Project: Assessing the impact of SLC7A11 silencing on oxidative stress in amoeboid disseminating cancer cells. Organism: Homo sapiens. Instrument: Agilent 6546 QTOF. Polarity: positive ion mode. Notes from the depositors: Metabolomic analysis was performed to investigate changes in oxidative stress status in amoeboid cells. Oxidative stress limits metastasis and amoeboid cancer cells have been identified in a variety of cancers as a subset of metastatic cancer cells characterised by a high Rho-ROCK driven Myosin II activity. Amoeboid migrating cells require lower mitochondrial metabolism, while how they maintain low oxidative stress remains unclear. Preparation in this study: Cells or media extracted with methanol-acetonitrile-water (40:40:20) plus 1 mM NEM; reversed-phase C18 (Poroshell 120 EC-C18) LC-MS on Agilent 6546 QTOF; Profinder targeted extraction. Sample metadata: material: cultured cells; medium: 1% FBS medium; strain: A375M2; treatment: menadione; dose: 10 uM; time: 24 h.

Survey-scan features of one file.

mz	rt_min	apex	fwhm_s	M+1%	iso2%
472.164	9.24	1.5e4	5	-	-
844.229	9.24	1.4e4	4	40	-
718.980	9.24	9.0e3	6	-	-
312.092	9.24	8.4e3	11	-	-
696.997	9.24	8.4e3	6	-	-
494.143	9.24	7.9e3	6	-	-
505.058	9.24	7.4e3	6	-	-
708.056	9.24	5.9e3	5	-	-
174.022	9.24	5.5e3	17	-	-
846.207	9.25	2.9e4	5	41	28
311.155	9.25	1.8e4	6	-	-
238.092	9.25	1.5e4	12	-	-
358.977	9.25	1.5e4	12	-	-
356.142	9.25	8.4e3	6	-	-
440.858	9.25	7.9e3	16	-	-
456.824	9.25	7.8e3	13	-	-
1009.268	9.25	7.8e3	4	67	-
282.082	9.25	7.1e3	11	-	-
719.980	9.25	7.0e3	13	-	-
243.168	9.25	6.3e3	4	-	-
612.190	9.25	6.0e3	11	-	-
144.038	9.27	2.6e4	11	11	-
127.065	9.27	1.9e4	13	-	-
1011.245	9.27	1.4e4	5	60	-
378.124	9.27	9.1e3	7	-	-
610.804	9.27	7.1e3	28	-	-
524.995	9.27	6.3e3	11	-	-
120.989	9.29	3.6e4	11	-	-
100.010	9.29	3.0e4	12	-	-
204.001	9.29	2.9e4	10	-	-
331.085	9.29	1.9e4	10	24	-
396.895	9.29	1.2e4	14	-	-
571.882	9.29	9.9e3	14	-	-
418.876	9.29	9.7e3	17	-	-
167.058	9.29	9.3e3	11	-	-
668.045	9.29	7.9e3	9	-	-
704.007	9.29	7.5e3	13	-	-
621.862	9.29	7.2e3	13	-	-
409.179	9.29	6.8e3	6	-	-
593.860	9.29	6.4e3	15	-	-
699.118	9.29	6.4e3	6	-	-
632.785	9.29	5.8e3	26	-	-
531.005	9.29	5.8e3	9	-	-
341.040	9.29	5.5e3	11	-	-
848.184	9.30	3.6e4	5	35	-
538.977	9.30	3.5e4	12	19	-
395.920	9.30	3.2e4	15	13	-
490.095	9.30	2.5e4	12	39	-
412.859	9.30	2.2e4	65	-	-
182.020	9.30	1.9e4	13	-	-
577.899	9.30	1.7e4	11	-	-
434.842	9.30	1.6e4	26	-	-
555.915	9.30	1.5e4	10	16	-
714.940	9.30	1.4e4	10	-	-
369.041	9.30	1.2e4	8	-	-
736.922	9.30	1.1e4	10	29	-
1013.223	9.30	9.8e3	5	-	-
534.079	9.30	9.4e3	7	27	-
926.587	9.30	9.3e3	10	66	-
474.117	9.30	6.2e3	11	-	-
501.031	9.32	3.3e4	11	-	-
253.061	9.32	3.2e4	11	14	-
341.996	9.32	2.7e4	13	26	-
523.004	9.32	2.5e4	13	26	-
329.061	9.32	2.5e4	11	-	-
682.034	9.32	1.9e4	11	27	-
677.127	9.32	1.6e4	8	39	-
365.967	9.32	1.4e4	13	-	-
363.990	9.32	1.3e4	12	-	-
452.148	9.32	1.2e4	11	36	29
599.880	9.32	1.2e4	12	-	-
736.917	9.32	9.3e3	12	35	-
533.936	9.32	8.9e3	12	-	-
572.991	9.32	7.8e3	12	-	-
560.959	9.32	7.0e3	9	-	-
758.901	9.32	6.3e3	11	-	-
752.886	9.32	6.1e3	10	-	-
189.040	9.32	5.9e3	8	-	-
720.945	9.32	5.7e3	10	-	-
609.832	9.32	5.6e3	14	-	-
512.088	9.34	2.7e4	13	23	-
102.090	9.34	2.5e4	5	-	-
401.937	9.34	2.4e4	15	-	-
385.970	9.34	2.2e4	13	-	-
496.111	9.34	2.1e4	8	37	18
544.992	9.34	1.9e4	13	18	-
265.101	9.34	1.8e4	11	29	22
343.985	9.34	1.7e4	13	-	-
363.978	9.34	1.7e4	14	26	26
566.975	9.34	1.7e4	13	-	-
407.953	9.34	1.5e4	13	-	-
100.027	9.34	1.4e4	14	-	-
202.923	9.34	1.3e4	41	-	-
661.149	9.34	1.2e4	7	44	22
143.996	9.34	1.0e4	15	-	-
112.977	9.34	8.8e3	15	-	-
287.083	9.34	8.7e3	13	-	-
704.015	9.34	8.3e3	6	-	-
732.014	9.34	7.8e3	9	-	-
142.014	9.34	7.3e3	13	-	-
192.032	9.34	7.0e3	13	-	-
253.539	9.34	6.5e3	11	-	-
585.370	9.34	6.5e3	6	-	-
725.999	9.34	6.3e3	7	-	-
786.898	9.34	6.0e3	11	-	-
336.052	9.34	5.9e3	10	-	-
344.042	9.34	5.9e3	12	-	-
242.915	9.35	1.9e4	16	-	-
168.050	9.35	1.4e4	16	-	-
637.185	9.35	1.1e4	9	27	-
124.060	9.35	8.6e3	15	-	-
655.132	9.35	7.3e3	7	-	-
671.111	9.35	7.2e3	7	-	-
348.114	9.35	6.7e3	8	-	-
275.145	9.35	6.5e3	4	-	-
406.169	9.37	1.5e4	6	-	-
114.090	9.37	1.3e4	8	-	-
615.203	9.40	2.4e4	9	37	12
278.183	9.40	1.6e4	5	37	-
374.214	9.40	1.1e4	6	-	-
298.868	9.40	1.0e4	6	-	-
180.929	9.40	1.0e4	8	-	-
377.142	9.40	7.7e3	5	-	-
399.124	9.40	7.7e3	4	-	-
117.930	9.40	7.1e3	5	-	-
441.328	9.40	6.3e3	4	-	-
176.969	9.42	2.6e4	8	-	-
102.924	9.42	2.0e4	7	-	-
407.185	9.42	1.8e4	6	19	-
116.940	9.42	1.7e4	8	-	-
491.793	9.42	1.1e4	6	81	-
202.106	9.42	9.7e3	7	-	-
171.124	9.42	8.9e3	5	-	-
187.095	9.42	7.0e3	5	-	-
126.935	9.42	6.5e3	6	-	-
374.902	9.42	6.2e3	6	-	-
351.090	9.44	2.6e4	5	16	-
1026.603	9.44	1.9e4	6	65	21
339.200	9.44	1.2e4	3	-	-
543.016	9.44	9.1e3	5	-	-
558.982	9.44	9.0e3	5	-	-
488.129	9.44	6.1e3	5	-	-
311.155	9.45	3.4e4	4	-	-
119.048	9.45	2.6e4	5	-	-
521.035	9.45	2.3e4	5	-	-
251.100	9.45	2.2e4	5	-	-
345.075	9.45	1.3e4	6	25	-
249.155	9.45	1.1e4	14	-	-
729.411	9.45	9.9e3	7	37	-
146.059	9.45	9.9e3	5	-	-
105.044	9.45	9.5e3	6	-	-
513.805	9.45	7.9e3	7	-	-
162.090	9.45	6.3e3	5	-	-
696.998	9.45	5.8e3	5	-	-
120.043	9.47	2.5e4	5	-	-
635.227	9.47	2.1e4	4	-	-
756.116	9.47	1.7e4	18	37	-
696.533	9.47	1.7e4	5	-	-
147.043	9.47	1.6e4	6	-	-
108.055	9.47	1.3e4	6	-	-
106.064	9.47	1.2e4	6	-	-
165.062	9.47	1.1e4	6	-	-
902.248	9.47	1.1e4	5	58	-
279.132	9.47	8.3e3	5	-	-
118.064	9.47	7.3e3	4	-	-
121.064	9.47	7.0e3	5	-	-
118.040	9.47	5.8e3	5	-	-
545.229	9.47	5.8e3	5	-	-
120.051	9.47	5.7e3	5	-	-
739.185	9.47	5.5e3	9	-	-
948.053	9.49	1.6e4	18	35	-
457.041	9.49	6.5e3	6	-	-
169.132	9.50	2.0e4	6	-	-
643.411	9.50	8.7e3	9	52	-
155.080	9.50	8.1e3	8	-	-
287.095	9.50	7.9e3	5	-	-
590.208	9.50	7.5e3	24	46	-
1367.211	9.50	6.9e3	15	62	-
453.207	9.50	6.6e3	4	-	-
1505.224	9.50	5.9e3	8	54	-
213.039	9.50	5.8e3	11	-	-
596.627	9.50	5.6e3	15	-	-
155.117	9.52	2.3e4	6	-	-
143.080	9.52	1.8e4	7	-	-
298.137	9.52	1.6e4	6	22	-
124.074	9.52	1.0e4	7	-	-
500.267	9.52	1.0e4	5	-	-
215.137	9.52	9.3e3	9	-	-
141.064	9.52	8.9e3	6	-	-
432.276	9.52	8.6e3	5	-	-
1351.240	9.52	7.3e3	15	-	-
281.078	9.52	6.8e3	5	-	-
949.314	9.52	6.7e3	5	-	-
110.059	9.54	1.3e4	12	-	-
199.106	9.54	9.9e3	5	-	-
504.202	9.54	8.5e3	6	-	-
748.357	9.54	8.1e3	13	53	-
567.360	9.54	8.0e3	5	-	-
139.085	9.54	7.2e3	6	-	-
437.265	9.54	6.0e3	16	-	-
297.085	9.55	3.7e4	5	15	12
227.100	9.55	2.6e4	6	18	-
773.093	9.55	2.4e4	17	41	-
438.267	9.55	1.7e4	6	-	-
202.051	9.55	1.4e4	9	-	-
247.108	9.55	1.3e4	5	-	-
655.392	9.55	1.3e4	13	82	-
337.024	9.55	9.3e3	4	-	-
1335.278	9.55	6.6e3	14	60	46
295.072	9.55	6.0e3	11	-	-
216.121	9.57	1.8e4	10	-	-
583.390	9.57	1.4e4	6	33	-
156.064	9.57	1.3e4	12	-	-
142.031	9.57	1.0e4	13	-	-
197.988	9.57	7.7e3	16	-	-
209.100	9.57	7.2e3	13	-	-
108.043	9.57	6.7e3	13	-	-
781.975	9.57	6.6e3	17	99	-
558.577	9.57	5.9e3	8	87	-
558.517	9.57	5.9e3	9	79	-
758.121	9.57	5.6e3	11	-	-
757.118	9.57	5.5e3	6	-	-
128.069	9.59	3.1e4	11	-	-
169.096	9.59	3.0e4	6	-	-
289.173	9.59	2.7e4	9	23	-
1672.530	9.59	1.7e4	9	85	59
437.145	9.59	1.1e4	11	-	-
130.049	9.59	1.0e4	14	-	-
186.056	9.59	9.9e3	11	-	-
1291.318	9.59	9.2e3	11	63	42
340.256	9.59	8.6e3	6	-	-
1694.504	9.59	7.0e3	10	102	64
457.262	9.59	5.9e3	32	-	-
558.600	9.59	5.8e3	8	73	-
342.163	9.59	5.7e3	4	-	-
136.038	9.59	5.6e3	12	-	-
416.108	9.60	3.3e4	13	22	-
1154.306	9.60	3.3e4	12	53	19
560.229	9.60	3.2e4	11	-	-
243.168	9.60	2.6e4	9	-	-
113.004	9.60	2.4e4	12	-	-
261.088	9.60	2.2e4	8	-	-
540.171	9.60	1.7e4	14	29	-
358.104	9.60	1.6e4	14	-	-
611.481	9.60	1.6e4	6	36	-
1313.296	9.60	1.4e4	13	60	41
558.461	9.60	1.2e4	10	26	-
669.485	9.60	1.2e4	5	33	-
577.155	9.60	1.2e4	12	58	-
410.096	9.60	1.1e4	11	34	-
313.082	9.60	9.4e3	11	-	-
262.575	9.60	9.2e3	13	-	-
848.265	9.60	8.2e3	5	-	-
277.077	9.60	8.1e3	7	-	-
364.145	9.60	7.7e3	5	-	-
184.041	9.60	7.6e3	12	-	-
1040.578	9.60	7.6e3	8	59	-
1351.256	9.60	6.7e3	7	-	-
521.252	9.60	6.3e3	5	-	-
170.116	9.60	6.0e3	8	-	-
437.600	9.60	5.8e3	9	-	-
284.570	9.60	5.8e3	15	-	-
640.388	9.62	3.6e4	8	70	-
1329.265	9.62	3.0e4	13	64	-
446.234	9.62	2.4e4	5	26	-
480.277	9.62	1.8e4	5	37	-
1279.767	9.62	1.4e4	8	75	35
275.565	9.62	1.3e4	16	-	-
523.142	9.62	1.1e4	19	38	-
427.261	9.62	1.0e4	8	99	-
438.090	9.62	9.9e3	9	-	-
326.076	9.62	9.6e3	11	-	-
286.083	9.62	7.8e3	9	-	-
421.129	9.62	6.5e3	12	-	-
386.549	9.62	6.3e3	14	-	-
558.545	9.62	6.3e3	11	62	-
1141.357	9.62	6.1e3	9	-	-
471.082	9.62	5.7e3	15	-	-
411.220	9.64	2.8e4	5	17	-
774.092	9.64	9.7e3	17	-	-
239.083	9.64	9.5e3	14	-	-
209.126	9.64	9.1e3	5	-	-
213.534	9.64	8.2e3	13	-	-
558.492	9.64	8.0e3	11	-	-
520.794	9.64	7.7e3	7	91	-
633.379	9.64	6.5e3	8	91	-
1505.230	9.64	6.3e3	6	60	-
1175.283	9.64	6.1e3	16	-	-
451.211	9.65	1.5e4	6	43	-
311.064	9.65	1.5e4	7	-	-
1159.317	9.65	1.4e4	15	49	27
283.070	9.65	1.3e4	6	-	-
290.579	9.65	1.1e4	16	-	-
758.105	9.65	1.0e4	15	-	-
147.090	9.65	9.3e3	6	-	-
219.051	9.65	7.2e3	12	-	-
602.145	9.67	3.5e4	9	28	11
341.075	9.67	3.3e4	5	21	-
810.037	9.67	1.2e4	19	33	-
202.105	9.67	1.2e4	10	-	-
350.204	9.67	1.2e4	7	44	-
985.999	9.67	8.0e3	10	36	-
250.153	9.67	7.5e3	6	-	-
242.098	9.67	6.2e3	5	-	-
1352.243	9.67	6.2e3	14	48	-
213.071	9.69	1.8e4	6	-	-
794.069	9.69	1.6e4	9	40	20
778.105	9.69	1.4e4	9	42	-
405.522	9.69	1.1e4	16	34	-
618.110	9.69	8.8e3	9	-	-
970.030	9.69	8.6e3	7	-	-
624.127	9.69	7.9e3	8	-	-
800.087	9.69	7.5e3	8	-	-
171.111	9.69	7.5e3	6	-	-
317.541	9.69	7.4e3	8	-	-
932.082	9.69	6.5e3	18	37	-
118.121	9.69	6.5e3	4	-	-
391.158	9.69	5.6e3	4	-	-
360.235	9.70	1.5e4	6	-	-
490.260	9.70	1.3e4	5	26	-
476.302	9.70	1.1e4	5	39	-
495.151	9.70	7.9e3	6	-	-
497.231	9.70	7.7e3	4	-	-
253.116	9.70	7.5e3	7	-	-
372.217	9.70	7.1e3	6	56	-
816.052	9.70	6.3e3	9	-	-
326.114	9.72	2.1e4	8	28	-
323.034	9.72	7.9e3	5	-	-
412.114	9.72	6.6e3	7	-	-
433.201	9.74	1.5e4	5	-	-
501.161	9.77	2.5e4	12	30	-
513.805	9.77	1.9e4	9	78	-
402.209	9.77	1.5e4	5	-	-
356.142	9.77	9.2e3	5	-	-
218.938	9.77	8.1e3	25	-	-
645.213	9.77	5.9e3	5	-	-
374.214	9.79	2.3e4	5	24	-
1026.602	9.79	2.0e4	9	46	20
180.928	9.79	1.5e4	62	-	-
565.278	9.79	1.1e4	5	-	-
619.410	9.79	6.9e3	5	-	-
560.251	9.79	6.6e3	6	-	-
450.807	9.79	6.3e3	23	-	-
195.111	9.80	2.7e4	6	13	-
215.123	9.80	2.1e4	8	-	-
298.136	9.80	8.8e3	5	-	-
298.868	9.82	1.4e4	23	-	-
136.060	9.82	5.7e3	38	-	-
123.116	9.84	1.2e4	6	-	-
171.097	9.84	9.9e3	6	-	-
106.085	9.85	2.3e4	5	-	-
495.237	9.85	1.5e4	6	42	22
491.791	9.85	9.3e3	7	56	-
982.576	9.85	6.7e3	7	-	-
248.220	9.85	6.6e3	4	-	-
102.942	9.85	5.9e3	22	-	-
169.095	9.87	3.1e4	5	-	-
269.111	9.87	1.1e4	7	-	-
326.131	9.87	7.9e3	7	-	-
1018.573	9.87	6.6e3	5	58	-
239.123	9.87	5.5e3	14	-	-
520.328	9.89	1.3e4	5	29	-
348.113	9.89	1.1e4	6	-	-
334.220	9.90	1.8e4	5	-	-
352.207	9.90	7.5e3	5	-	-
316.208	9.90	6.1e3	4	-	-
757.406	9.92	3.2e4	8	42	12
251.100	9.92	2.6e4	6	19	-
483.150	9.92	2.5e4	6	-	-
326.114	9.92	2.5e4	6	19	-
772.090	9.92	1.5e4	6	41	-
596.130	9.92	1.5e4	6	33	-
253.116	9.92	1.4e4	6	-	-
602.144	9.92	1.1e4	5	-	-
298.568	9.92	1.0e4	4	-	-
504.239	9.92	8.7e3	6	-	-
323.035	9.92	8.1e3	6	-	-
412.114	9.92	7.6e3	4	-	-
794.076	9.92	7.1e3	6	-	-
756.125	9.92	6.1e3	4	-	-
117.930	9.94	1.1e4	25	-	-
397.168	9.94	8.6e3	5	-	-
288.178	9.94	8.3e3	5	-	-
609.305	9.95	1.5e4	4	25	-
372.216	9.95	5.7e3	8	-	-
1040.614	9.97	6.6e3	6	77	-
520.812	9.97	5.5e3	10	76	-
370.158	9.99	2.9e4	6	21	-
195.111	9.99	2.4e4	6	-	-
284.144	9.99	1.4e4	5	-	-
110.059	9.99	6.9e3	9	-	-
320.155	9.99	6.9e3	6	-	-
1040.623	9.99	6.2e3	9	82	-
392.140	9.99	6.1e3	6	-	-
133.030	10.00	3.6e4	6	-	-
319.067	10.00	3.3e4	8	14	-
489.013	10.00	2.1e4	6	-	-
202.084	10.00	1.6e4	5	-	-
732.493	10.00	1.4e4	5	39	-
330.188	10.00	1.4e4	5	-	-
